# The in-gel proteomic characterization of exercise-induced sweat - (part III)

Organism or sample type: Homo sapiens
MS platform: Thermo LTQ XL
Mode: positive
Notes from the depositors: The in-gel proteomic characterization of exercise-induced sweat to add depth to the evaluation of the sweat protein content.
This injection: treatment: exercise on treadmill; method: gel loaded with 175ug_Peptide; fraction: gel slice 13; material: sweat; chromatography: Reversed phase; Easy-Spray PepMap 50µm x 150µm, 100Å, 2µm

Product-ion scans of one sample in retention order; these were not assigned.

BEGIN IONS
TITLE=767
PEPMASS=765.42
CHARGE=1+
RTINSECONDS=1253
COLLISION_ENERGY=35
242.05 124
408.32 135
507.27 148
650.93 352
728.63 105
729.39 270
730.39 254
731.52 131
741.62 106
745.63 115
746.68 582
747.56 999
748.57 443
756.11 120
END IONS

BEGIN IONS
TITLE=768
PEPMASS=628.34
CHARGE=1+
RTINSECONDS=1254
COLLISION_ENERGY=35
513.40 999
533.83 37
571.19 22
581.96 31
589.97 32
591.21 48
592.10 104
593.15 24
607.97 34
609.30 82
610.07 249
611.00 116
617.92 27
619.18 67
END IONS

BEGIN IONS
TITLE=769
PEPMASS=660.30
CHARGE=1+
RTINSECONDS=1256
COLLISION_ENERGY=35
545.89 114
599.34 74
600.44 61
615.82 53
624.04 59
625.12 87
626.33 132
629.42 55
641.08 73
642.21 999
643.41 739
644.47 153
650.85 84
651.78 62
END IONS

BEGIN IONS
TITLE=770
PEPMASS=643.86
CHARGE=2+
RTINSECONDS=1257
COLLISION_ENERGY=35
529.06 348
607.22 434
608.05 208
624.62 279
625.22 792
626.05 999
627.18 276
634.57 653
635.53 260
943.58 774
944.63 270
1057.66 314
1158.65 336
1159.76 267
END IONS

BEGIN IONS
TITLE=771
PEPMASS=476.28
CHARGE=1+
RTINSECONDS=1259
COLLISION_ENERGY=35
175.14 129
382.00 111
382.85 148
414.18 92
428.28 237
432.30 263
434.74 93
439.90 196
441.55 86
455.98 92
457.23 97
458.04 999
459.16 616
466.80 241
END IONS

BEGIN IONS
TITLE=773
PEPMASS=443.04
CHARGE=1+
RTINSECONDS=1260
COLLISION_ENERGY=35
200.11 290
265.18 343
265.97 754
307.00 134
323.15 163
328.88 99
335.96 127
348.96 121
398.36 89
399.10 91
406.95 99
424.15 179
424.94 999
426.16 608
END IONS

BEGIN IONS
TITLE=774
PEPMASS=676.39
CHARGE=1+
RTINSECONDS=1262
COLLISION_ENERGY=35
258.17 124
270.13 208
276.26 155
389.48 161
502.27 172
512.26 157
530.23 138
561.95 230
631.14 123
646.04 127
657.77 324
658.58 999
659.56 343
660.54 222
END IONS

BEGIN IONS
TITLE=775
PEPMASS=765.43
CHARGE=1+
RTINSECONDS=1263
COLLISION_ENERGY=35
341.13 129
408.23 110
507.41 104
524.32 107
629.09 164
650.99 341
718.75 126
729.17 393
730.30 213
731.26 129
745.78 142
746.89 783
747.58 999
748.47 487
END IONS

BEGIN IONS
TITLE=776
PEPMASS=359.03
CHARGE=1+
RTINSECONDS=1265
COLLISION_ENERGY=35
175.13 93
264.90 77
268.14 36
269.10 47
270.05 74
315.02 51
323.03 82
324.21 39
326.92 35
338.95 50
340.93 999
341.88 112
349.54 60
350.38 29
END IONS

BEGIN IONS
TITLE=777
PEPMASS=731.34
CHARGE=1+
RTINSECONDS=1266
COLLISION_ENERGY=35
595.01 54
616.82 176
682.51 78
694.77 105
696.11 165
697.42 161
698.52 53
700.34 81
701.33 59
712.18 207
713.29 999
714.36 573
715.43 150
721.62 46
END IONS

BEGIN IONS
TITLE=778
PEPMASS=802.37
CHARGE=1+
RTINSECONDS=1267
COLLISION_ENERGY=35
666.89 49
686.86 50
687.85 254
741.44 82
742.51 55
763.65 54
766.07 242
767.23 150
768.44 229
769.47 115
783.70 266
784.50 999
785.45 827
786.42 248
END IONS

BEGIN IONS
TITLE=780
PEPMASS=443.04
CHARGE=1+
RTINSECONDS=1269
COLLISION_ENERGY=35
200.02 425
231.98 95
265.00 297
266.00 999
307.00 110
323.10 178
336.06 144
348.83 110
384.21 67
398.37 71
406.83 93
424.28 229
425.02 655
426.08 681
END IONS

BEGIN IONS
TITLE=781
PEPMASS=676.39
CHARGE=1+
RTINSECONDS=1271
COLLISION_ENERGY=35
258.12 188
270.10 150
276.18 160
389.31 213
502.42 227
512.38 176
562.03 193
628.26 136
631.33 145
657.70 533
658.50 999
659.35 344
660.34 331
667.10 162
END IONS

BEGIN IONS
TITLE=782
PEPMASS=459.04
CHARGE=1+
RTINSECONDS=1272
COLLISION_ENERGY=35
231.89 54
250.14 102
338.97 109
352.14 999
364.92 69
382.94 320
400.12 65
401.04 143
414.82 70
422.91 76
440.31 113
441.03 495
441.97 187
459.03 58
END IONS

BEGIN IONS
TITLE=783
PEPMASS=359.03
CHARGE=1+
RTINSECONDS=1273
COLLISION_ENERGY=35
175.06 48
264.87 48
267.93 48
268.95 54
269.98 54
317.43 27
323.12 58
324.11 49
327.03 35
331.27 34
338.84 32
340.92 999
341.93 92
359.08 59
END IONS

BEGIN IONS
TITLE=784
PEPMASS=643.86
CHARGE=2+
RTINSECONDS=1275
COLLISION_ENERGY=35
529.02 270
529.91 315
536.43 445
549.71 235
604.62 181
606.66 214
607.27 204
607.88 287
624.36 249
625.13 673
626.05 999
634.90 257
943.58 250
1158.86 180
END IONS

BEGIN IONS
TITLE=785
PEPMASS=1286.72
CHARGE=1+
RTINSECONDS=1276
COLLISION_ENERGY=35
637.33 113
717.45 238
943.62 185
1112.44 243
1114.70 114
1140.82 107
1158.71 999
1242.68 427
1250.38 115
1252.62 181
1260.81 185
1268.32 818
1269.01 701
1269.77 416
END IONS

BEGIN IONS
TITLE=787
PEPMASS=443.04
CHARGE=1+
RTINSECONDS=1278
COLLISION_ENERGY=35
156.01 66
200.04 420
232.03 100
234.22 46
264.92 313
265.97 999
307.08 80
322.99 172
336.10 180
348.97 53
406.93 48
424.25 207
425.06 396
426.03 549
END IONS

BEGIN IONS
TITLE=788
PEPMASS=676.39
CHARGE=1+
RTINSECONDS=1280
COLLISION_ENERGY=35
258.16 272
276.22 237
389.32 188
494.37 239
502.33 311
512.23 240
530.32 232
561.93 320
640.09 263
641.05 178
657.79 758
658.49 999
659.37 566
660.42 404
END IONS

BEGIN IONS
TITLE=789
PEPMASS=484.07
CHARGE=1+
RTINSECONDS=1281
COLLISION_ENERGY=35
200.06 94
232.05 151
273.13 107
323.02 342
377.05 218
389.91 179
393.16 292
425.04 184
440.27 127
448.04 128
465.06 162
465.95 999
467.16 702
474.22 92
END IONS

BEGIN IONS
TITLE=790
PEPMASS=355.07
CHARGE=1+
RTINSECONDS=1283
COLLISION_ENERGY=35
260.94 21
266.46 60
267.06 999
269.02 19
270.12 19
284.98 146
309.21 19
327.08 21
334.94 16
336.37 80
337.04 229
338.01 55
338.99 41
354.75 25
END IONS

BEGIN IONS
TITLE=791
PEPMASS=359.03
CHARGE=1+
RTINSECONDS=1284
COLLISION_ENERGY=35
175.07 50
269.00 59
269.99 68
270.94 33
314.97 55
323.09 60
324.14 56
326.96 65
339.01 69
340.32 146
340.97 999
341.96 95
357.03 46
358.92 140
END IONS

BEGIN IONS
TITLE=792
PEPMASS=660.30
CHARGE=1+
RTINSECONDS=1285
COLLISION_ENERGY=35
530.17 66
545.96 121
599.43 59
613.80 60
615.77 70
624.01 142
625.31 97
626.38 175
627.44 68
639.93 73
641.24 133
642.26 999
643.34 922
644.37 245
END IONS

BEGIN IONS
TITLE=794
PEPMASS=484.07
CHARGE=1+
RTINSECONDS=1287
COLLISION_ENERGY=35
200.08 195
232.03 205
307.12 118
323.08 476
334.09 195
376.98 300
389.81 136
393.05 328
425.01 184
438.04 124
440.03 162
465.31 319
465.96 964
467.14 999
END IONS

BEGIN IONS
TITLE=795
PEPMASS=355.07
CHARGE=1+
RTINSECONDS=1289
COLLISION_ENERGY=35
261.01 22
267.05 999
270.07 16
284.85 132
308.93 20
310.18 15
311.01 17
313.90 13
318.91 31
336.46 78
337.10 222
338.11 48
339.20 36
354.85 13
END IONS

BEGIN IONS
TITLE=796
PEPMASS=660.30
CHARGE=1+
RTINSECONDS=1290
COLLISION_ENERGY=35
530.30 47
545.59 133
599.47 42
600.38 42
601.29 45
616.19 47
624.08 97
625.26 69
626.34 161
641.10 88
642.26 999
643.40 790
644.47 109
650.86 87
END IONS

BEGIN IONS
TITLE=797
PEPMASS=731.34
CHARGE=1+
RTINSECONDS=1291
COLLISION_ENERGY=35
594.93 94
615.43 66
616.83 219
682.25 65
694.65 98
695.44 125
696.48 101
697.38 110
700.31 62
710.97 74
712.19 95
713.24 999
714.41 688
715.52 170
END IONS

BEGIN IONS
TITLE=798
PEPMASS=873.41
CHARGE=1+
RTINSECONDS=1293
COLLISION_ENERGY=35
743.40 56
758.89 350
813.19 54
815.42 54
821.79 64
834.88 93
836.70 140
837.56 122
838.54 123
839.53 174
854.39 347
855.46 999
856.52 965
857.62 207
END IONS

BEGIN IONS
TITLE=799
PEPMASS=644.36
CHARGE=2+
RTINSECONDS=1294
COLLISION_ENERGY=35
529.82 281
530.73 135
536.65 173
550.98 117
600.44 136
606.16 97
607.54 101
608.21 229
624.03 189
625.89 999
626.90 563
635.03 230
943.54 103
944.67 126
END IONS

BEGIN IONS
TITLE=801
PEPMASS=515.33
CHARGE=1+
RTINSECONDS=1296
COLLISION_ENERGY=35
175.11 355
225.06 93
241.97 368
257.16 452
274.23 89
341.29 125
473.19 79
479.13 170
480.31 352
481.35 485
496.35 233
497.16 850
498.28 999
499.30 129
END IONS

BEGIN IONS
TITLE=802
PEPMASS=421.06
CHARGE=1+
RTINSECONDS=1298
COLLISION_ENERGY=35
124.06 15
178.07 15
209.94 999
307.06 65
326.90 40
377.02 54
378.03 19
384.92 25
386.08 14
402.89 382
404.02 343
404.86 15
411.90 20
420.69 34
END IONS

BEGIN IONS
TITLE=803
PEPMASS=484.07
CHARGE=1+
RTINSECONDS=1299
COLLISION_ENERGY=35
200.07 127
232.05 136
273.03 171
307.10 113
323.09 391
334.15 117
375.09 111
377.09 262
393.20 379
424.95 243
440.07 122
465.23 175
465.96 785
467.04 999
END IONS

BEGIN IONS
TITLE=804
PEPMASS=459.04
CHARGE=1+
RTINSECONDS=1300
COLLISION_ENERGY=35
232.06 67
250.08 153
280.90 79
331.01 60
339.09 190
351.97 999
364.93 78
382.94 545
383.99 50
400.33 59
401.08 116
440.43 82
441.08 293
442.02 211
END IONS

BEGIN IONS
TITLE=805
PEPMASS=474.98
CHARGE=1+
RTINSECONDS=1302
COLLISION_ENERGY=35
263.87 42
265.96 159
295.83 159
297.95 98
380.88 40
399.06 40
403.02 65
429.83 41
430.83 43
438.87 59
454.91 44
456.27 98
457.05 351
458.01 999
END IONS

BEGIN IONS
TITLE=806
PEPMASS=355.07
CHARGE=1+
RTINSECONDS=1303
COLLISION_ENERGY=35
266.09 34
267.03 999
284.48 42
285.12 96
309.11 13
310.95 22
318.68 30
319.97 12
326.97 13
336.90 275
337.99 68
339.03 45
346.19 11
354.96 24
END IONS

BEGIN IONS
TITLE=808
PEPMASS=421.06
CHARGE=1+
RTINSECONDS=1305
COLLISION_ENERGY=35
132.83 13
178.19 22
210.06 999
307.14 28
326.75 21
376.32 17
377.08 21
385.08 25
386.99 18
393.09 12
401.05 16
402.78 242
403.94 337
420.76 23
END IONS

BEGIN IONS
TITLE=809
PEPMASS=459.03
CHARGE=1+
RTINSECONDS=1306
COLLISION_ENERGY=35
232.01 58
250.02 129
280.92 77
331.01 45
338.87 274
349.05 26
352.10 999
364.76 37
382.92 619
384.03 26
401.03 135
440.40 76
441.11 213
442.05 202
END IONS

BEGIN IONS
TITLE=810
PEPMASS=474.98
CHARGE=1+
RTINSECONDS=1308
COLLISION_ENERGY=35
263.91 38
265.97 189
295.85 221
297.85 104
366.03 44
398.78 40
402.89 43
429.73 47
430.81 38
439.03 47
439.98 44
456.26 68
457.03 396
457.94 999
END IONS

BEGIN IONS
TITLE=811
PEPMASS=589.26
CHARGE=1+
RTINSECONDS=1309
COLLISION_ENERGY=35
379.06 124
474.89 372
494.82 80
543.10 73
544.64 89
553.07 335
554.17 158
555.20 141
568.76 92
570.75 722
571.56 999
572.42 932
573.44 281
579.40 106
END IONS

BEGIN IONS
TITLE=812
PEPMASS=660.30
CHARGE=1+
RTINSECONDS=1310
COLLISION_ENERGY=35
530.27 59
545.90 159
566.89 55
583.59 47
599.42 48
624.00 145
625.11 129
626.31 180
627.47 50
639.92 63
641.75 522
642.54 999
643.41 794
644.32 173
END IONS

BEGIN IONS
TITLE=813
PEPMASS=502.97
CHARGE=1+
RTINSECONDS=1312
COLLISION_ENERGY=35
281.15 63
369.97 27
406.96 32
409.02 38
427.12 53
443.04 97
444.11 79
445.08 84
467.13 50
483.06 999
484.01 103
485.01 278
486.01 105
501.01 31
END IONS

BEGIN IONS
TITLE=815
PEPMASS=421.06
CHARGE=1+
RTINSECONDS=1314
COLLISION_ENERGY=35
133.00 11
178.02 20
209.98 999
287.93 14
307.08 26
326.92 18
377.11 20
384.78 17
385.99 15
386.92 12
400.99 13
402.27 36
402.99 200
404.02 370
END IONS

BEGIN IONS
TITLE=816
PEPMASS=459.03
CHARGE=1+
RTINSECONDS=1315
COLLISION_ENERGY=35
232.06 81
249.90 159
280.98 82
331.15 63
338.17 51
338.97 266
352.11 999
382.32 87
382.99 605
384.16 34
401.04 148
440.36 52
441.12 231
442.02 239
END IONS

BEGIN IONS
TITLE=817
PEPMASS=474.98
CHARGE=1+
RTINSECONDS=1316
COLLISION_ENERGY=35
263.89 48
265.95 179
296.00 174
297.94 105
366.08 21
398.93 26
403.07 34
429.78 45
430.77 21
438.92 60
440.00 24
456.38 78
457.10 317
457.99 999
END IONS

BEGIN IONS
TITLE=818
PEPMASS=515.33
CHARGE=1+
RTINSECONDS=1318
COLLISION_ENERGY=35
175.11 376
242.15 229
257.19 409
381.95 123
469.06 120
471.05 118
479.03 173
480.29 406
481.29 425
494.77 120
496.62 425
497.29 810
498.29 999
499.17 188
END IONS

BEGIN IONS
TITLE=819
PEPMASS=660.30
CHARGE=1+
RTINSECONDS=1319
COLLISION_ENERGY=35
530.25 67
544.13 44
545.84 235
613.90 59
616.03 77
624.03 197
625.19 119
626.22 133
627.45 52
639.58 69
641.57 271
642.40 999
643.38 935
644.40 210
END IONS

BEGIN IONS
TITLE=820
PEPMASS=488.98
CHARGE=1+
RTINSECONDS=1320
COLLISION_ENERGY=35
278.03 48
329.95 61
372.03 48
382.16 149
401.00 209
443.14 49
444.99 42
450.96 59
453.14 106
468.19 247
469.12 506
470.28 282
471.10 800
472.07 999
END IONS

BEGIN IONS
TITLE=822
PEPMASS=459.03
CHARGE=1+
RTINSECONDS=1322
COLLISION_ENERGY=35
232.02 60
249.97 145
281.03 57
308.07 28
331.10 50
338.21 53
339.05 256
351.99 999
382.92 633
384.02 27
401.06 116
440.29 38
441.10 242
442.02 227
END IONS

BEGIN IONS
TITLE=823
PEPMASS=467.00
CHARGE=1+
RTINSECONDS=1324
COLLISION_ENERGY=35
289.98 34
334.04 16
350.10 16
358.03 20
391.03 15
394.97 58
423.08 14
431.03 158
432.06 14
445.97 38
446.95 75
448.24 67
449.15 240
449.98 999
END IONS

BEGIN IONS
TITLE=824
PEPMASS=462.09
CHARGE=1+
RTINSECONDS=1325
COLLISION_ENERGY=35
178.19 138
354.04 289
355.08 166
370.98 167
387.90 116
389.04 118
389.98 118
416.27 103
426.45 120
427.31 105
428.15 166
443.19 299
444.11 804
445.09 999
END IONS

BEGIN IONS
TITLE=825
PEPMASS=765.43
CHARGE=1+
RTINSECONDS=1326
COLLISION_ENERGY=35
408.19 74
507.32 86
524.42 85
628.99 146
650.96 470
721.05 68
728.33 125
729.35 305
730.42 100
731.36 98
744.92 179
746.21 75
747.24 999
748.35 309
END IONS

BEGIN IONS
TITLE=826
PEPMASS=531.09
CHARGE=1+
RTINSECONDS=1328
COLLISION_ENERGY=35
234.11 100
320.10 360
354.03 92
416.93 76
424.15 91
436.77 71
443.14 193
445.11 72
494.99 168
510.23 190
511.05 999
512.09 219
513.00 918
514.16 307
END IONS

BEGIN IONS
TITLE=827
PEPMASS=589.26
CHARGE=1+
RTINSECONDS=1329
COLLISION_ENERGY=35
379.06 72
474.89 238
491.12 82
494.91 63
530.37 55
545.07 52
550.93 78
553.03 203
554.17 118
555.16 115
570.28 93
571.22 999
572.34 808
573.48 146
END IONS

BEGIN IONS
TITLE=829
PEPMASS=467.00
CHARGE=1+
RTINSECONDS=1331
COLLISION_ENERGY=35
290.05 28
333.93 17
350.00 15
352.97 13
358.01 21
376.00 13
390.99 15
394.85 54
431.00 164
446.11 39
447.02 70
448.20 55
449.24 310
450.00 999
END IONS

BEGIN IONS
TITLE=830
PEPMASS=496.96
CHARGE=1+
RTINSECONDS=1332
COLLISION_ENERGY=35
234.10 197
287.91 420
363.85 491
377.99 594
379.07 649
408.07 235
421.14 999
452.10 178
459.03 468
460.11 229
461.02 285
478.32 346
479.23 911
480.14 178
END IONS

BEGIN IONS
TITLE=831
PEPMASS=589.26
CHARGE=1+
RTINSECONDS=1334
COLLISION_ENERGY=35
379.09 92
474.47 74
475.11 174
491.00 98
545.03 75
551.10 82
552.98 220
554.09 89
555.33 100
569.02 70
570.13 68
571.21 999
572.34 749
573.48 118
END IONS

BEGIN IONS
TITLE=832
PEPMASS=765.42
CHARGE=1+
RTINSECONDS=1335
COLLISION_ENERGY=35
408.13 120
507.30 153
628.82 303
650.87 631
668.91 125
721.81 112
729.04 514
730.25 229
731.34 115
744.78 245
746.10 218
746.90 999
747.59 677
748.37 413
END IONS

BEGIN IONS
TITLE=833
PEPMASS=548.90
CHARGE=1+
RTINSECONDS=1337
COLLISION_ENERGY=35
394.92 177
436.08 131
436.96 863
467.13 275
472.82 128
484.22 149
503.95 217
512.07 365
512.94 999
528.02 141
529.20 166
530.12 433
531.02 763
532.17 183
END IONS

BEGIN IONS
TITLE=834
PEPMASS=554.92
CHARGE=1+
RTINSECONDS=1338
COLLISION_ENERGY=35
345.98 254
385.84 193
401.03 191
441.02 143
507.82 132
509.12 155
517.01 265
518.00 681
518.94 999
533.87 195
534.86 378
536.18 476
537.01 620
538.06 232
END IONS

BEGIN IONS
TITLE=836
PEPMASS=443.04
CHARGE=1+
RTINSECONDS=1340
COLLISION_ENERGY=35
156.04 58
177.97 32
200.03 352
232.02 93
233.99 31
264.99 293
265.98 999
323.08 145
334.00 19
335.96 133
384.02 34
424.15 18
425.24 129
426.08 376
END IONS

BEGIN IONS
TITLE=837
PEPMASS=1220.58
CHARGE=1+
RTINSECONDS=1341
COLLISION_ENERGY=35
461.29 16
560.31 18
597.28 13
673.47 23
696.48 21
760.25 21
873.51 28
953.51 27
1017.63 25
1129.61 30
1138.75 14
1156.52 999
1202.62 53
1203.57 12
END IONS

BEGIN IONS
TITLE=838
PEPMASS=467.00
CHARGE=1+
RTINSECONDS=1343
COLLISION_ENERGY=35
289.97 28
333.99 20
349.97 18
357.94 37
376.11 13
391.08 18
394.96 45
431.01 144
432.03 18
446.02 30
447.05 59
448.17 80
449.16 227
449.98 999
END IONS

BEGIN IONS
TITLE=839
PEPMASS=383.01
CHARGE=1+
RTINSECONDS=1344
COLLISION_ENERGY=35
228.97 27
250.00 42
253.96 18
262.92 37
282.18 48
288.91 18
330.99 340
338.95 999
341.87 17
348.38 20
349.04 53
364.18 77
365.01 288
366.00 31
END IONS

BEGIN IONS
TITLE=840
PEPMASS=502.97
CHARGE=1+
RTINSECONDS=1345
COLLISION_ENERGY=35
281.14 27
370.01 26
407.00 41
426.20 23
427.03 58
443.04 144
444.04 79
445.12 102
466.14 32
482.93 999
484.16 90
485.04 142
486.01 68
501.05 24
END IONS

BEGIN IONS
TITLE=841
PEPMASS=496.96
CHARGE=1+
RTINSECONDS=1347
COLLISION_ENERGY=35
234.05 155
288.05 371
363.89 410
378.00 479
379.05 603
408.01 161
420.93 999
451.94 248
459.14 392
460.16 223
461.05 248
478.15 211
479.07 752
480.09 238
END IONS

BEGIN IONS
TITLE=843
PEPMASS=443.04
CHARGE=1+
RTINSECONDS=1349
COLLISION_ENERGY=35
156.03 56
178.11 31
200.03 363
232.07 91
234.10 34
264.98 290
265.98 999
323.10 147
334.09 16
336.08 123
352.08 13
383.97 26
425.22 105
426.05 392
END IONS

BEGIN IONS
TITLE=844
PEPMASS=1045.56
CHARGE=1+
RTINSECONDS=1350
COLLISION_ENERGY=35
521.13 72
634.36 45
741.52 96
758.65 134
827.40 49
845.54 58
983.63 49
997.63 105
1001.64 262
1009.57 122
1010.60 78
1015.69 347
1027.57 999
1028.61 374
END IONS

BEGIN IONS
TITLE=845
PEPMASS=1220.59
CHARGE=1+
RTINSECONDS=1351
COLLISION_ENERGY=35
461.26 15
560.36 18
597.36 14
673.48 18
696.28 21
760.29 21
873.40 27
953.47 27
1002.32 16
1017.44 23
1129.66 32
1138.58 15
1156.59 999
1202.46 54
END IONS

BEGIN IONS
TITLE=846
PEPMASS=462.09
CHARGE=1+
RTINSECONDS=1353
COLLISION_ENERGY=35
178.07 64
352.00 91
354.09 253
355.10 66
371.01 66
386.01 70
387.85 56
389.96 54
425.20 85
427.13 63
428.09 98
443.33 547
444.28 999
445.23 508
END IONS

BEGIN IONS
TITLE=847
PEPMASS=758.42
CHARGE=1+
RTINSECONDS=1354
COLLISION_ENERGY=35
434.15 103
480.30 153
497.29 102
566.36 150
567.43 102
680.45 116
696.43 120
698.47 240
714.43 438
722.67 148
723.57 174
739.83 223
740.55 997
741.48 999
END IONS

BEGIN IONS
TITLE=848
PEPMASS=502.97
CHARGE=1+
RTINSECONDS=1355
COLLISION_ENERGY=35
369.96 24
407.04 34
426.93 74
443.08 131
444.16 74
445.22 78
458.89 19
465.98 26
482.97 999
484.18 66
485.05 118
486.04 67
493.63 19
501.07 22
END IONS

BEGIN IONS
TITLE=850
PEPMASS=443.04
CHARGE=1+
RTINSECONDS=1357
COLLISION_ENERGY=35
155.95 59
178.10 33
200.02 339
232.05 90
234.09 31
264.98 276
265.99 999
322.99 157
334.02 26
336.03 115
384.03 28
424.58 21
425.37 94
426.12 350
END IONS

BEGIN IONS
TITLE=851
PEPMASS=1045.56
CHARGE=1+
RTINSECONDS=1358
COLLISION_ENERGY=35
521.23 72
634.29 45
741.49 83
758.53 177
828.49 46
845.51 80
983.56 60
997.62 79
1001.60 284
1009.63 87
1010.61 89
1015.66 334
1027.62 999
1028.63 369
END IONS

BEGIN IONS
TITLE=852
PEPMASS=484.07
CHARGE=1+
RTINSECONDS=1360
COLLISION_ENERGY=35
199.94 179
231.99 210
258.11 145
273.09 194
307.07 188
322.97 517
334.10 172
368.15 137
377.08 406
393.19 512
425.14 225
465.09 158
466.02 513
467.04 999
END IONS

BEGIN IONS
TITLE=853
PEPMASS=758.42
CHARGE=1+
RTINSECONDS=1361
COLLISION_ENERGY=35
434.26 84
480.22 141
497.27 86
549.28 80
566.36 95
584.29 76
696.40 101
697.66 81
698.54 189
714.42 311
722.42 130
723.50 132
740.39 999
741.42 960
END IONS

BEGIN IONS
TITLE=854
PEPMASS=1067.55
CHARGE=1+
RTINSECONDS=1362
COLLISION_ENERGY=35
867.57 117
881.55 59
893.52 144
911.61 999
993.61 38
1005.66 70
1007.64 93
1019.59 36
1023.60 410
1031.80 36
1037.52 147
1049.01 95
1049.64 410
1050.60 46
END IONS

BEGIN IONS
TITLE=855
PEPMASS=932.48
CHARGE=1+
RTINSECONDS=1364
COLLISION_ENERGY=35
513.91 122
705.99 182
722.96 453
741.53 168
758.48 152
817.91 109
888.64 235
895.94 140
896.75 108
897.58 123
902.50 395
914.08 332
914.79 999
915.65 328
END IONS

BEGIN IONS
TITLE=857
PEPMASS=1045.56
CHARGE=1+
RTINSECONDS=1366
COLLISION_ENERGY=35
521.26 80
698.52 47
741.58 93
758.45 178
827.55 45
845.56 74
983.65 64
997.59 100
1001.66 270
1009.75 105
1010.64 88
1015.67 358
1027.59 999
1028.59 407
END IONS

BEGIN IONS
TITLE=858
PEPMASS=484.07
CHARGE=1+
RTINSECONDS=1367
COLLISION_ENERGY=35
200.05 214
231.97 221
257.95 177
272.99 195
307.12 191
323.03 571
334.08 154
375.13 145
377.10 412
393.09 539
425.02 276
465.20 183
466.07 505
467.10 999
END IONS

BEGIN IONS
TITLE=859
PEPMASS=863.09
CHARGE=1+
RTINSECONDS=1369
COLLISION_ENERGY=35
579.03 122
650.98 259
742.23 101
747.90 113
748.84 724
800.24 101
816.69 99
826.94 270
831.39 107
842.10 205
842.91 189
844.32 424
845.09 999
853.60 110
END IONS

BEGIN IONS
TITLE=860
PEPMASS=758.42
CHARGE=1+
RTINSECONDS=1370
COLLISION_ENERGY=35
359.15 81
480.21 124
513.36 83
566.21 129
567.32 90
680.37 102
698.51 168
714.44 335
721.86 95
722.56 100
723.56 118
739.66 135
740.40 848
741.38 999
END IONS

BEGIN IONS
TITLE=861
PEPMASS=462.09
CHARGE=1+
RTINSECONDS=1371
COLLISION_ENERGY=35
178.11 167
352.22 54
354.10 181
355.09 70
370.88 91
386.01 60
389.02 53
389.98 87
426.17 65
427.08 165
428.06 267
443.38 408
444.33 956
445.13 999
END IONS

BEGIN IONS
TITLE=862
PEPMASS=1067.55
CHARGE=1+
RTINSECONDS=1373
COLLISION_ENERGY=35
823.56 36
867.55 133
881.54 55
893.51 184
911.54 999
993.63 61
1005.51 63
1007.61 134
1023.53 498
1031.72 43
1037.79 111
1049.03 99
1049.65 416
1050.56 65
END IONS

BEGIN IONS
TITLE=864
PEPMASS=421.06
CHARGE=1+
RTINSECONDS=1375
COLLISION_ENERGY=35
124.01 10
178.12 19
209.99 999
385.99 11
402.98 88
404.07 340
END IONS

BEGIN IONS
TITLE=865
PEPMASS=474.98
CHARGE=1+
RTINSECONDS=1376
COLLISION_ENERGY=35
187.94 21
263.87 49
265.88 215
295.89 213
297.09 32
297.93 105
365.90 31
399.00 22
429.91 40
438.98 40
440.00 24
456.31 33
457.20 286
457.95 999
END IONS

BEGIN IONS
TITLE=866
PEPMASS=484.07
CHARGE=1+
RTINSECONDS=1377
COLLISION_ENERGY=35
200.00 248
232.01 284
257.96 198
273.02 265
307.10 249
323.06 678
334.09 185
368.05 159
377.12 472
393.05 589
425.06 308
465.44 231
466.26 527
467.09 999
END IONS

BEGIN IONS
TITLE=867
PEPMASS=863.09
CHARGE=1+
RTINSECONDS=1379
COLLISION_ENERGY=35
651.04 250
652.08 246
748.15 227
748.89 635
816.45 165
818.60 140
826.33 432
827.11 302
842.08 268
842.80 278
843.49 175
844.65 999
845.53 426
846.33 177
END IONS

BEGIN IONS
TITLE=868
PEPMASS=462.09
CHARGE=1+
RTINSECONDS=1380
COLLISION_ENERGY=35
178.08 198
352.11 30
354.06 104
355.18 53
370.93 78
385.97 64
389.04 43
389.99 59
426.08 49
427.11 166
428.04 299
443.51 333
444.39 712
445.16 999
END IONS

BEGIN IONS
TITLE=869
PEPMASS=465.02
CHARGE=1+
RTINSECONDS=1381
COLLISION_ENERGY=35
256.12 25
332.05 15
348.10 17
389.09 11
428.09 12
429.05 16
445.05 999
447.04 463
448.04 132
END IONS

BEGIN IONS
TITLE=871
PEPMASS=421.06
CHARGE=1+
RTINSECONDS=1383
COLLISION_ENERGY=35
132.95 11
178.11 22
210.00 999
386.08 13
402.42 12
403.20 101
404.02 287
END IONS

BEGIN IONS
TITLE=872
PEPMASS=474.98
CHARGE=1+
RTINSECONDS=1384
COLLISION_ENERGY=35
263.93 46
266.03 208
295.91 217
296.91 33
297.95 118
338.90 24
398.83 23
429.90 54
430.76 20
438.94 46
439.93 29
456.49 47
457.28 262
458.04 999
END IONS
